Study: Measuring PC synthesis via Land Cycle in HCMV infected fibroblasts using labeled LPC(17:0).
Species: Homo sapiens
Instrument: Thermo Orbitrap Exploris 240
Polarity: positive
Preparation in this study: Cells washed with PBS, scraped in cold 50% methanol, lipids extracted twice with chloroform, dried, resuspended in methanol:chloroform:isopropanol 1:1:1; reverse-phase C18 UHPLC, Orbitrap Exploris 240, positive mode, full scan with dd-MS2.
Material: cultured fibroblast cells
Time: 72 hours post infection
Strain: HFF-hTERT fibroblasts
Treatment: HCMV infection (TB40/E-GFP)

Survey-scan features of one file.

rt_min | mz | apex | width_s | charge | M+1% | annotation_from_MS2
7.35 | 563.4282 | 2.1e6 | 5 | 1 | 53 |
7.36 | 772.5848 | 3.2e8 | 7 | 1 | 55 |
7.36 | 777.6159 | 1.6e8 | 8 | 1 | 51 |
7.36 | 558.4727 | 2.3e7 | 5 | 1 | 35 |
7.36 | 739.6008 | 2.2e7 | 7 | 1 | 46 |
7.36 | 825.6163 | 2.1e7 | 7 | 1 | 53 |
7.36 | 397.3313 | 1.3e7 | 5 | 1 | 23 | C24H45O4+
7.36 | 642.5666 | 1.2e7 | 5 | 1 | 45 |
7.36 | 776.6091 | 7.7e6 | 11 | - | - |
7.36 | 369.2999 | 5.8e6 | 4 | 1 | 19 |
7.36 | 820.5850 | 4.1e6 | 7 | 1 | 48 | C47H83NO8P+
7.36 | 794.6263 | 2.8e6 | 6 | 1 | 60 |
7.36 | 628.5510 | 2.6e6 | 5 | 1 | 34 |
7.36 | 757.5532 | 2.3e6 | 7 | - | - |
7.36 | 1523.1772 | 2.0e6 | 6 | - | - |
7.36 | 600.5195 | 1.8e6 | 4 | 1 | 49 |
7.36 | 1544.1627 | 1.4e6 | 2 | - | - |
7.37 | 734.5695 | 7.5e7 | 7 | 1 | 53 |
7.37 | 794.5668 | 8.8e6 | 7 | 1 | 50 |
7.37 | 254.2842 | 2.6e6 | 3 | 1 | 25 |
7.38 | 748.5299 | 4.8e6 | 5 | 1 | 53 |
7.40 | 754.5382 | 1.4e7 | 5 | 1 | 49 |
7.40 | 736.5294 | 2.4e6 | 5 | 1 | 38 |
7.40 | 823.5990 | 2.2e6 | 5 | 1 | 58 |
7.40 | 776.5188 | 1.7e6 | 4 | - | - |
7.41 | 835.6036 | 1.3e6 | 13 | - | - |
7.42 | 801.6161 | 7.1e7 | 7 | 1 | 51 |
7.42 | 520.5086 | 1.9e7 | 4 | 1 | 36 | C34H66NO2+
7.42 | 796.5850 | 1.7e7 | 9 | 1 | 58 | C45H82NO8P [M+H]+
7.42 | 718.5741 | 1.4e7 | 8 | 1 | 42 |
7.42 | 724.5281 | 1.1e7 | 5 | 1 | 48 | C41H75NO7P+
7.42 | 413.3778 | 4.1e6 | 3 | 1 | 30 |
7.42 | 721.6459 | 1.9e6 | 6 | 1 | 49 |
7.42 | 560.5012 | 1.5e6 | 4 | - | - |
7.43 | 538.5191 | 7.4e6 | 4 | 1 | 42 | Cer 34:1;O2, C34H67NO3 [M+H]+
7.43 | 1532.1573 | 1.6e6 | 14 | 1 | 125 |
7.43 | 1519.1474 | 1.4e6 | 5 | - | - |
7.43 | 639.6398 | 1.3e6 | 3 | - | - |
7.44 | 733.6216 | 9.6e6 | 7 | 1 | 53 | C41H85N2O6P [M+H]+
7.44 | 1539.2015 | 1.9e6 | 6 | - | - |
